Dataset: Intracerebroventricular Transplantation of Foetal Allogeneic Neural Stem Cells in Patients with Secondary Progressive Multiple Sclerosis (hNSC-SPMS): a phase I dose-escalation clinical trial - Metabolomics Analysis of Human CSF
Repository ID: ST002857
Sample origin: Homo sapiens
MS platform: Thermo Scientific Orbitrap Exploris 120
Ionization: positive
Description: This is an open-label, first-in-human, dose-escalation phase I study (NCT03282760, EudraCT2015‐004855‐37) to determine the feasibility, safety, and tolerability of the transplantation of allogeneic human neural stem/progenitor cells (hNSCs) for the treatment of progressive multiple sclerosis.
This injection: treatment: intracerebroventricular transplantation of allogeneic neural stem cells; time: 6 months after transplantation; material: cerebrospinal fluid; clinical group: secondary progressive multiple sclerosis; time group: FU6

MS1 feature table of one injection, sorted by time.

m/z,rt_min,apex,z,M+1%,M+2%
433.772,2.04,1.5e5,-,-,-
743.578,2.04,1.4e5,-,-,-
814.625,2.04,1.1e5,-,-,-
153.127,2.04,9.4e4,-,-,-
539.146,2.04,9.0e4,-,-,-
496.340,2.04,8.8e4,-,-,-
771.541,2.04,8.0e4,2,140,-
155.070,2.04,7.5e4,-,-,-
810.655,2.04,6.2e4,-,-,-
103.955,2.04,8.0e5,-,-,-
812.617,2.04,7.4e5,-,-,-
768.591,2.04,6.9e5,-,-,-
732.555,2.04,6.3e5,-,-,-
230.248,2.04,5.1e5,-,-,-
731.608,2.04,5.0e5,1,48,14
799.544,2.04,2.4e5,1,43,-
744.556,2.04,2.0e5,1,51,-
735.574,2.04,1.2e5,-,-,-
115.077,2.04,1.2e5,-,-,-
742.064,2.04,1.2e5,-,-,-
772.621,2.04,1.0e5,1,50,-
181.086,2.04,8.3e4,-,-,-
502.499,2.04,8.2e4,-,-,-
165.091,2.04,5.4e4,-,-,-
147.984,2.05,7.9e5,-,-,-
794.606,2.05,5.6e5,1,58,-
796.622,2.05,2.9e5,1,46,-
776.233,2.05,2.4e5,-,-,-
814.688,2.05,1.9e5,-,-,-
717.591,2.05,1.7e5,-,-,-
263.125,2.05,1.5e5,-,-,-
392.288,2.05,1.4e5,-,-,-
158.096,2.05,1.2e5,-,-,-
207.138,2.05,7.5e4,-,-,-
271.152,2.05,7.3e4,-,-,-
338.342,2.05,6.8e4,-,-,-
135.003,2.05,6.3e4,-,-,-
357.049,2.05,3.6e5,1,25,-
415.052,2.05,3.5e5,-,-,-
227.201,2.05,2.6e5,-,-,-
753.556,2.05,1.6e5,2,100,-
215.164,2.05,1.5e5,-,-,-
442.353,2.05,1.4e5,-,-,-
767.069,2.05,1.4e5,-,-,-
101.060,2.05,1.2e5,-,-,-
179.107,2.05,7.1e4,-,-,-
417.049,2.05,6.3e4,-,-,-
300.262,2.05,6.1e4,-,-,-
239.237,2.05,5.4e4,-,-,-
258.206,2.06,1.6e5,-,-,-
296.258,2.06,1.0e5,-,-,-
166.086,2.06,9.0e4,-,-,-
265.141,2.06,7.7e4,-,-,-
126.055,2.06,6.2e4,-,-,-
286.958,2.06,4.1e5,-,-,-
313.162,2.06,3.3e5,-,-,-
197.154,2.06,2.2e5,-,-,-
447.293,2.06,1.7e5,-,-,-
179.143,2.06,1.4e5,-,-,-
772.076,2.06,1.2e5,-,-,-
267.196,2.06,1.1e5,-,-,-
820.584,2.06,1.1e5,-,-,-
718.575,2.06,1.0e5,-,-,-
806.061,2.06,9.3e4,-,-,-
112.520,2.06,9.3e4,-,-,-
161.133,2.06,8.4e4,-,-,-
126.972,2.06,5.8e4,-,-,-
209.154,2.07,5.1e5,-,-,-
151.112,2.07,1.7e5,-,-,-
836.614,2.07,1.7e5,-,-,-
365.299,2.07,1.6e5,-,-,-
393.330,2.07,1.1e5,-,-,-
754.563,2.07,9.6e4,-,-,-
765.054,2.07,9.4e4,-,-,-
156.138,2.07,9.3e4,-,-,-
375.212,2.07,9.2e4,-,-,-
741.196,2.07,8.8e4,-,-,-
379.314,2.07,7.6e4,-,-,-
75.100,2.07,7.3e4,-,-,-
241.216,2.07,5.9e4,-,-,-
226.180,2.07,4.2e5,-,-,-
90.008,2.07,2.7e5,-,-,-
796.077,2.07,2.5e5,2,148,-
786.657,2.07,1.9e5,-,-,-
125.096,2.07,1.8e5,-,-,-
234.114,2.07,1.4e5,-,-,-
255.158,2.07,1.2e5,-,-,-
689.163,2.07,1.2e5,-,-,-
209.117,2.07,1.0e5,-,-,-
397.834,2.07,8.3e4,-,-,-
175.090,2.07,5.3e4,-,-,-
313.237,2.07,7.2e5,1,22,-
213.600,2.07,4.9e5,-,-,-
157.050,2.07,2.7e5,-,-,-
185.117,2.07,1.1e5,-,-,-
766.061,2.07,9.4e4,-,-,-
693.117,2.07,7.4e4,-,-,-
405.285,2.08,8.8e5,1,24,-
206.513,2.08,8.0e5,-,-,-
302.305,2.08,5.3e5,-,-,-
235.130,2.08,3.4e5,-,-,-
387.274,2.08,3.1e5,-,-,-
339.054,2.08,2.7e5,-,-,-
318.300,2.08,2.2e5,-,-,-
227.026,2.08,1.8e5,-,-,-
218.021,2.08,1.6e5,-,-,-
565.282,2.08,1.4e5,-,-,-
385.167,2.08,1.3e5,-,-,-
397.325,2.08,1.1e5,-,-,-
371.316,2.08,1.1e5,-,-,-
327.214,2.08,7.5e4,-,-,-
221.154,2.08,6.6e4,-,-,-
200.074,2.08,6.8e5,-,-,-
811.669,2.08,5.7e5,-,-,-
356.294,2.08,3.7e5,2,44,-
744.591,2.08,3.6e5,-,-,-
769.594,2.08,3.4e5,-,-,-
770.568,2.08,3.2e5,1,55,-
733.558,2.08,3.2e5,-,-,-
291.088,2.08,3.1e5,-,-,-
734.571,2.08,2.8e5,-,-,-
794.062,2.08,2.6e5,-,-,-
797.589,2.08,2.0e5,-,-,-
322.078,2.08,1.4e5,-,-,-
370.992,2.08,1.0e5,-,-,-
819.069,2.08,7.2e4,-,-,-
122.970,2.08,5.4e4,-,-,-
300.061,2.08,5.3e4,-,-,-
269.175,2.08,5.1e4,-,-,-
258.279,2.09,4.5e5,-,-,-
373.220,2.09,3.7e5,-,-,-
225.044,2.09,3.3e5,-,-,-
770.607,2.09,2.7e5,1,49,-
294.243,2.09,2.0e5,-,-,-
808.077,2.09,1.6e5,-,-,-
147.977,2.09,1.4e5,-,-,-
774.599,2.09,1.1e5,1,57,-
837.620,2.09,1.0e5,-,-,-
199.169,2.09,9.9e4,-,-,-
755.069,2.09,8.8e4,-,-,-
768.552,2.09,7.6e4,-,-,-
820.077,2.09,7.3e4,-,-,-
815.692,2.09,7.1e4,-,-,-
365.801,2.09,7.0e4,-,-,-
161.081,2.09,2.2e5,-,-,-
690.160,2.09,8.6e4,-,-,-
798.093,2.09,6.3e4,-,-,-
113.071,2.09,6.2e4,-,-,-
285.206,2.09,5.4e4,-,-,-
784.077,2.10,2.3e5,1,45,-
745.594,2.10,1.7e5,-,-,-
301.199,2.10,9.8e4,-,-,-
779.232,2.10,7.9e4,-,-,-
821.589,2.10,7.3e4,-,-,-
809.086,2.10,1.2e5,-,-,-
407.346,2.10,8.8e4,-,-,-
522.356,2.10,6.6e4,-,-,-
237.221,2.10,5.9e4,-,-,-
147.984,2.11,7.0e5,-,-,-
239.128,2.11,5.9e5,-,-,-
136.022,2.11,5.5e5,-,-,-
84.081,2.11,7.1e4,-,-,-
688.162,2.11,2.0e5,-,-,-
308.222,2.11,1.8e5,-,-,-
406.338,2.11,1.5e5,-,-,-
753.055,2.11,1.4e5,-,-,-
247.167,2.11,1.2e5,-,-,-
312.253,2.11,9.4e4,-,-,-
767.069,2.11,8.7e4,-,-,-
155.143,2.11,7.1e4,-,-,-
175.148,2.11,5.2e5,-,-,-
505.335,2.11,9.0e4,-,-,-
821.085,2.11,6.4e4,-,-,-
392.760,2.11,6.3e4,-,-,-
311.222,2.11,5.0e4,-,-,-
211.169,2.12,8.6e5,1,17,-
193.159,2.12,7.9e5,-,-,-
772.586,2.12,5.4e5,1,49,-
794.568,2.12,3.7e5,-,-,-
229.180,2.12,2.3e5,-,-,-
820.622,2.12,1.0e5,-,-,-
822.637,2.12,7.8e4,-,-,-
109.101,2.12,6.7e4,-,-,-
812.672,2.12,3.3e5,-,-,-
191.164,2.12,3.2e5,-,-,-
285.167,2.12,2.9e5,-,-,-
757.622,2.12,2.7e5,-,-,-
746.571,2.12,2.6e5,1,44,-
742.576,2.12,2.3e5,-,-,-
746.607,2.12,2.2e5,1,46,-
157.122,2.12,1.4e5,-,-,-
812.553,2.12,1.3e5,1,52,-
139.112,2.12,1.3e5,-,-,-
807.636,2.12,1.2e5,-,-,-
809.653,2.12,1.2e5,-,-,-
433.799,2.12,5.4e4,-,-,-
813.053,2.12,5.2e4,2,132,-
729.591,2.13,9.0e5,-,-,-
240.196,2.13,8.8e5,-,-,-
834.601,2.13,8.3e5,1,52,-
766.575,2.13,8.3e5,1,45,-
159.969,2.13,8.1e5,-,-,-
830.568,2.13,7.7e5,1,50,-
225.043,2.13,6.1e5,-,-,-
226.951,2.13,4.6e5,-,-,-
872.539,2.13,4.4e5,1,61,-
262.178,2.13,4.2e5,-,-,-
180.990,2.13,3.9e5,-,-,-
790.574,2.13,3.9e5,1,48,-
751.573,2.13,3.9e5,1,59,-
813.621,2.13,3.8e5,-,-,-
158.964,2.13,3.4e5,-,-,-
813.685,2.13,3.3e5,-,-,-
754.536,2.13,3.3e5,-,-,-
788.558,2.13,3.2e5,1,39,-
874.556,2.13,3.1e5,1,35,-
135.003,2.13,2.9e5,-,-,-
792.591,2.13,2.8e5,1,50,-
140.068,2.13,2.7e5,-,-,-
816.588,2.13,2.4e5,1,54,-
876.570,2.13,2.4e5,-,-,-
818.606,2.13,2.3e5,1,63,-
856.584,2.13,2.2e5,1,62,-
706.539,2.13,2.2e5,1,34,-
464.131,2.13,2.1e5,-,-,-
138.995,2.13,2.1e5,-,-,-
465.128,2.13,1.9e5,-,-,-
833.651,2.13,1.9e5,1,42,-
756.553,2.13,1.9e5,1,49,-
139.963,2.13,1.7e5,-,-,-
297.083,2.13,1.7e5,-,-,-
242.211,2.13,1.4e5,-,-,-
818.568,2.13,1.4e5,1,62,-
835.667,2.13,1.4e5,-,-,-
183.986,2.13,1.4e5,-,-,-
753.589,2.13,1.3e5,-,-,-
518.322,2.13,1.2e5,-,-,-
779.604,2.13,1.1e5,-,-,-
814.573,2.13,1.1e5,-,-,-
764.558,2.13,1.1e5,-,-,-
209.029,2.13,1.0e5,-,-,-
728.521,2.13,9.5e4,-,-,-
858.495,2.13,8.5e4,-,-,-
796.527,2.13,8.4e4,-,-,-
207.032,2.13,7.5e5,-,-,-
263.056,2.13,5.2e5,-,-,-
785.653,2.13,3.7e5,-,-,-
496.340,2.13,3.1e5,1,25,-
249.059,2.13,2.4e5,-,-,-
186.981,2.13,1.8e5,-,-,-
265.090,2.13,1.6e5,-,-,-
313.198,2.13,1.5e5,-,-,-
838.631,2.13,8.3e4,-,-,-
296.258,2.13,6.9e4,-,-,-
158.154,2.14,6.4e5,-,-,-
151.123,2.14,1.8e5,-,-,-
313.237,2.14,6.4e5,-,-,-
206.131,2.14,4.2e5,-,-,-
151.112,2.14,4.1e5,-,-,-
259.094,2.14,4.1e5,-,-,-
109.065,2.14,1.9e5,-,-,-
277.216,2.14,1.1e5,-,-,-
77.999,2.14,1.0e5,-,-,-
199.180,2.14,9.0e4,-,-,-
283.190,2.14,6.0e4,-,-,-
279.093,2.15,7.8e5,-,-,-
103.955,2.15,6.8e5,-,-,-
239.212,2.15,6.1e5,-,-,-
147.984,2.15,5.7e5,-,-,-
109.023,2.15,4.2e5,-,-,-
241.074,2.15,2.5e5,-,-,-
209.154,2.15,2.3e5,-,-,-
170.154,2.15,2.1e5,-,-,-
99.014,2.15,2.0e5,-,-,-
400.342,2.15,1.9e5,-,-,-
97.515,2.15,1.7e5,-,-,-
182.154,2.15,1.6e5,-,-,-
384.325,2.15,9.9e4,2,62,-
370.309,2.15,8.4e4,-,-,-
798.597,2.15,7.5e4,-,-,-
69.045,2.15,6.9e4,-,-,-
742.196,2.15,5.1e4,-,-,-
304.300,2.15,4.9e5,1,22,-
783.070,2.15,3.1e5,-,-,-
334.235,2.15,1.6e5,-,-,-
258.279,2.15,1.4e5,-,-,-
197.154,2.15,1.1e5,-,-,-
98.014,2.15,8.0e4,-,-,-
793.054,2.16,1.9e5,-,-,-
249.146,2.16,9.0e4,-,-,-
100.112,2.16,8.2e4,-,-,-
783.187,2.16,7.5e4,-,-,-
110.522,2.16,6.1e5,-,-,-
489.071,2.16,3.8e5,1,44,22
105.954,2.16,3.4e5,-,-,-
431.068,2.16,2.7e5,1,32,20
770.062,2.16,2.5e5,-,-,-
781.189,2.16,1.5e5,-,-,-
181.122,2.16,1.2e5,-,-,-
241.180,2.16,7.5e4,-,-,-
211.130,2.16,3.2e5,-,-,-
409.256,2.16,1.3e5,-,-,-
90.008,2.16,1.1e5,-,-,-
125.096,2.16,1.0e5,-,-,-
449.079,2.16,8.9e4,-,-,-
68.993,2.16,7.4e4,-,-,-
113.071,2.17,2.5e5,-,-,-
776.233,2.17,2.3e5,-,-,-
124.087,2.17,2.1e5,-,-,-
165.139,2.17,1.9e5,-,-,-
807.069,2.17,1.7e5,-,-,-
406.338,2.17,1.1e5,-,-,-
359.241,2.17,8.9e4,-,-,-
704.193,2.17,7.1e4,-,-,-
183.988,2.17,7.0e4,-,-,-
823.641,2.17,6.5e4,-,-,-
285.167,2.17,6.0e4,-,-,-
397.835,2.17,5.5e4,-,-,-
327.008,2.17,8.2e5,-,-,-
329.005,2.17,7.4e5,-,-,-
173.165,2.17,7.3e5,-,-,-
111.117,2.17,6.6e5,-,-,-
299.183,2.17,4.8e5,1,22,-
352.291,2.17,4.3e5,2,38,-
311.185,2.17,4.0e5,-,-,-
795.069,2.17,3.0e5,2,116,-
171.138,2.17,2.3e5,-,-,-
277.201,2.17,1.5e5,-,-,-
294.228,2.17,1.3e5,-,-,-
782.189,2.17,1.1e5,-,-,-
797.085,2.17,1.1e5,1,55,-
152.995,2.17,6.8e4,-,-,-
820.077,2.17,6.2e4,-,-,-
132.531,2.17,5.5e4,-,-,-
782.062,2.18,3.7e5,-,-,-
793.560,2.18,2.7e5,2,90,-
356.294,2.18,2.5e5,-,-,-
771.070,2.18,2.5e5,-,-,-
769.561,2.18,2.4e5,-,-,-
99.014,2.18,2.2e5,-,-,-
781.053,2.18,1.9e5,-,-,-
792.553,2.18,1.7e5,-,-,-
112.528,2.18,8.9e4,-,-,-
398.341,2.18,8.7e4,2,66,-
163.991,2.18,7.7e4,-,-,-
135.003,2.18,7.2e4,-,-,-
780.191,2.18,6.9e4,-,-,-
263.162,2.18,6.1e4,-,-,-
265.090,2.18,5.1e4,-,-,-
242.212,2.18,3.6e5,-,-,-
209.154,2.18,3.5e5,1,16,-
264.193,2.18,1.1e5,-,-,-
388.342,2.18,9.4e4,-,-,-
315.214,2.18,9.2e4,-,-,-
253.180,2.18,7.2e4,-,-,-
365.801,2.18,6.7e4,-,-,-
199.169,2.18,6.6e4,-,-,-
561.129,2.18,6.0e4,-,-,-
90.007,2.18,5.4e4,-,-,-
276.193,2.19,6.3e5,-,-,-
426.358,2.19,1.1e5,-,-,-
369.264,2.19,5.6e4,-,-,-
119.085,2.19,8.9e5,-,-,-
613.850,2.19,1.7e5,2,61,-
483.249,2.19,1.2e5,-,-,-
310.238,2.19,1.1e5,-,-,-
237.185,2.19,8.8e4,-,-,-
373.081,2.20,8.4e5,1,18,16
235.069,2.20,7.7e5,2,30,-
488.301,2.20,7.0e5,1,31,-
453.168,2.20,6.5e5,-,-,-
299.149,2.20,6.4e5,-,-,-
356.069,2.20,5.6e5,-,-,-
276.096,2.20,4.3e5,1,22,-
357.067,2.20,4.2e5,-,-,-
165.076,2.20,3.9e5,-,-,-
505.181,2.20,3.0e5,-,-,-
494.254,2.20,2.5e5,-,-,-
184.170,2.20,1.9e5,-,-,-
515.136,2.20,1.5e5,-,-,-
223.097,2.20,1.5e5,-,-,-
256.583,2.20,7.2e4,-,-,-
779.232,2.20,7.0e4,-,-,-
249.206,2.20,5.1e5,-,-,-
295.190,2.20,4.0e5,-,-,-
177.055,2.20,3.2e5,-,-,-
266.139,2.20,3.0e5,-,-,-
149.023,2.20,2.6e5,-,-,-
211.169,2.20,2.0e5,-,-,-
391.092,2.20,1.6e5,-,-,-
243.522,2.20,1.4e5,-,-,-
223.009,2.20,1.2e5,-,-,-
193.159,2.20,1.1e5,-,-,-
233.151,2.20,8.6e4,-,-,-
75.100,2.20,8.3e4,-,-,-
255.195,2.20,1.7e5,-,-,-
277.177,2.20,1.4e5,-,-,-
292.227,2.20,1.0e5,-,-,-
227.201,2.20,6.5e4,-,-,-
330.337,2.20,6.2e4,-,-,-
